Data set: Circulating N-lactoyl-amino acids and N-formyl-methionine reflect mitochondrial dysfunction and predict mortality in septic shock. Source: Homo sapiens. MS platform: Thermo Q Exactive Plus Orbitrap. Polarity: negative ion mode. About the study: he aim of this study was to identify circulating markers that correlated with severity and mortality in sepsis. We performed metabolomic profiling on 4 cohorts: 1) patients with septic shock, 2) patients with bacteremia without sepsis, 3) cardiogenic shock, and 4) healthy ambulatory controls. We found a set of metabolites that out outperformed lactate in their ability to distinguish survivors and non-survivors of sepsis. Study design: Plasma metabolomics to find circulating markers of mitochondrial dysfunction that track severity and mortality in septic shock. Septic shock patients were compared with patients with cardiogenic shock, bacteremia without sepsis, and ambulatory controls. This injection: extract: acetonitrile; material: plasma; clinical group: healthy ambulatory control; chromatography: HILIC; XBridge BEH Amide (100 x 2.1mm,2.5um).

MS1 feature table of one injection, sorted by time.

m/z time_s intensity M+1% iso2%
317.099 168 4.0e4 - -
537.251 168 3.6e4 - -
128.040 168 3.5e4 - -
167.035 168 3.3e4 - -
237.973 168 2.8e4 - -
114.936 168 2.5e4 - -
149.975 168 2.3e4 - -
203.027 170 1.6e5 - -
125.025 170 9.9e4 - -
386.121 170 6.0e4 - -
155.072 170 4.9e4 - -
225.009 170 3.7e4 - -
310.015 170 3.4e4 - -
313.025 170 2.8e4 - -
205.040 170 2.6e4 - -
160.912 170 2.4e4 - -
87.012 171 1.2e5 - -
130.011 171 1.1e5 - -
87.036 171 8.6e4 - -
144.967 171 8.3e4 - -
147.978 171 5.8e4 - -
196.048 171 5.2e4 - -
71.050 171 4.8e4 - -
163.061 171 3.4e4 - -
300.040 171 2.7e4 - -
199.038 171 2.6e4 - -
174.997 171 2.5e4 - -
117.052 172 7.2e4 - -
122.025 172 6.3e4 - -
227.054 172 4.3e4 - -
199.059 172 3.9e4 - -
122.038 172 3.5e4 - -
155.007 172 2.9e4 - -
230.064 172 2.8e4 - -
92.975 172 2.7e4 - -
86.983 173 8.3e4 - -
119.060 173 7.0e4 - -
213.013 173 5.2e4 - -
117.014 173 4.4e4 - -
119.068 173 3.5e4 - -
217.089 173 3.3e4 - -
151.997 175 4.4e4 - -
236.010 175 2.7e4 - -
87.012 176 7.4e4 - -
133.051 176 6.4e4 - -
90.023 176 5.9e4 - -
200.033 176 4.6e4 - -
263.029 176 4.2e4 - -
128.040 176 3.9e4 - -
128.084 176 3.4e4 - -
261.075 176 3.1e4 - -
157.051 176 2.8e4 - -
262.930 176 2.4e4 - -
129.039 177 3.5e5 9 -
87.012 177 7.0e4 - -
220.017 177 6.9e4 - -
90.023 177 5.0e4 - -
228.069 177 4.0e4 - -
128.031 177 3.3e4 - -
349.203 177 3.1e4 - -
222.014 177 2.4e4 - -
151.061 179 5.3e5 6 -
131.071 179 5.2e5 7 -
91.040 179 5.8e4 - -
190.966 179 5.3e4 - -
152.047 179 3.1e4 - -
176.027 179 2.6e4 - -
284.089 180 1.1e5 - -
101.981 180 4.9e4 - -
84.029 180 4.0e4 - -
149.082 180 4.0e4 - -
180.926 180 3.7e4 - -
146.966 181 2.4e5 - -
100.986 181 8.0e4 - -
222.937 181 5.6e4 - -
223.020 181 3.8e4 - -
317.066 181 3.5e4 - -
341.111 181 2.4e4 - -
147.066 182 7.4e4 - -
328.985 182 3.3e4 - -
240.036 182 3.3e4 - -
263.054 182 2.9e4 - -
124.002 184 2.2e5 - -
177.041 184 1.9e5 8 -
143.992 184 3.2e4 - -
268.060 185 8.6e4 - -
213.002 185 4.6e4 - -
275.998 185 4.0e4 - -
213.997 185 2.4e4 - -
192.990 186 1.2e5 - -
244.015 186 6.6e4 - -
135.012 186 4.6e4 - -
153.067 186 3.8e4 - -
156.965 186 3.0e4 - -
183.987 186 2.7e4 - -
111.020 188 5.2e5 - -
245.130 188 1.4e5 12 -
435.090 188 1.4e5 - -
74.962 188 8.1e4 - -
239.010 188 5.0e4 - -
120.057 188 3.2e4 - -
306.058 189 6.4e5 10 -
112.052 189 4.5e5 - -
96.922 189 3.8e5 - -
119.947 189 2.1e5 - -
322.988 189 8.0e4 - -
407.281 189 7.8e4 - -
121.944 189 7.7e4 - -
425.121 189 6.8e4 - -
196.843 189 4.3e4 - -
286.926 190 6.3e5 - -
288.923 190 6.2e5 - -
250.949 190 3.1e5 - -
290.920 190 2.5e5 - -
252.946 190 1.7e5 - -
337.041 190 1.5e5 - -
115.015 190 1.3e5 - -
324.987 190 1.1e5 - -
581.241 190 1.1e5 33 -
166.861 190 7.9e4 - -
339.051 190 6.3e4 - -
397.024 190 4.9e4 - -
399.021 190 4.5e4 - -
243.171 190 4.5e4 - -
228.814 190 4.3e4 - -
77.015 190 3.4e4 - -
195.088 190 3.1e4 - -
286.068 190 2.8e4 - -
85.030 191 5.0e5 5 -
281.107 191 3.3e5 18 33
188.035 191 3.2e5 - -
130.023 191 3.2e5 16 16
154.881 191 2.8e5 - -
201.027 191 1.7e5 - -
443.076 191 1.6e5 - -
92.026 191 1.5e5 - -
303.084 191 1.5e5 - -
222.033 191 1.4e5 - -
147.030 191 1.3e5 - -
158.021 191 1.2e5 - -
259.076 191 1.0e5 - -
168.858 191 9.8e4 - -
136.028 191 8.9e4 - -
324.762 191 7.6e4 - -
140.035 191 7.5e4 - -
224.820 191 6.7e4 - -
102.038 191 6.2e4 - -
211.098 191 5.8e4 - -
83.014 191 4.7e4 - -
128.999 191 4.4e4 - -
123.902 191 4.2e4 - -
208.935 192 6.3e5 - -
108.902 192 4.3e5 - -
113.055 192 3.7e5 14 -
110.899 192 3.3e5 - -
110.025 192 3.1e5 - -
173.005 192 3.0e5 - -
98.967 192 2.9e5 - -
210.932 192 2.5e5 - -
281.020 192 2.1e5 - -
261.008 192 2.0e5 - -
293.998 192 1.9e5 - -
258.992 192 1.9e5 - -
257.151 192 1.8e5 - -
200.057 192 1.7e5 - -
132.900 192 1.6e5 - -
281.024 192 1.5e5 - -
326.760 192 1.5e5 - -
371.105 192 1.4e5 - -
282.778 192 1.2e5 - -
194.906 192 1.1e5 - -
484.284 192 1.1e5 - -
170.997 192 1.1e5 - -
280.880 192 1.1e5 - -
144.046 192 1.0e5 - -
301.052 192 8.9e4 - -
214.028 192 8.6e4 - -
398.105 192 8.4e4 - -
245.140 192 7.4e4 - -
342.079 192 7.4e4 - -
134.047 192 6.8e4 - -
476.183 192 6.6e4 - -
344.730 192 6.6e4 - -
112.047 192 6.1e4 - -
281.189 192 6.1e4 - -
281.115 192 5.5e4 - -
199.011 192 5.0e4 - -
236.057 192 4.9e4 - -
202.961 192 4.9e4 - -
166.835 192 4.9e4 - -
199.002 192 4.7e4 - -
129.024 192 4.0e4 - -
224.030 192 3.8e4 - -
300.749 192 3.8e4 - -
486.280 192 3.7e4 - -
246.045 192 3.7e4 - -
70.010 192 3.3e4 - -
346.729 192 3.0e4 - -
107.025 192 2.8e4 - -
280.037 193 5.6e5 - -
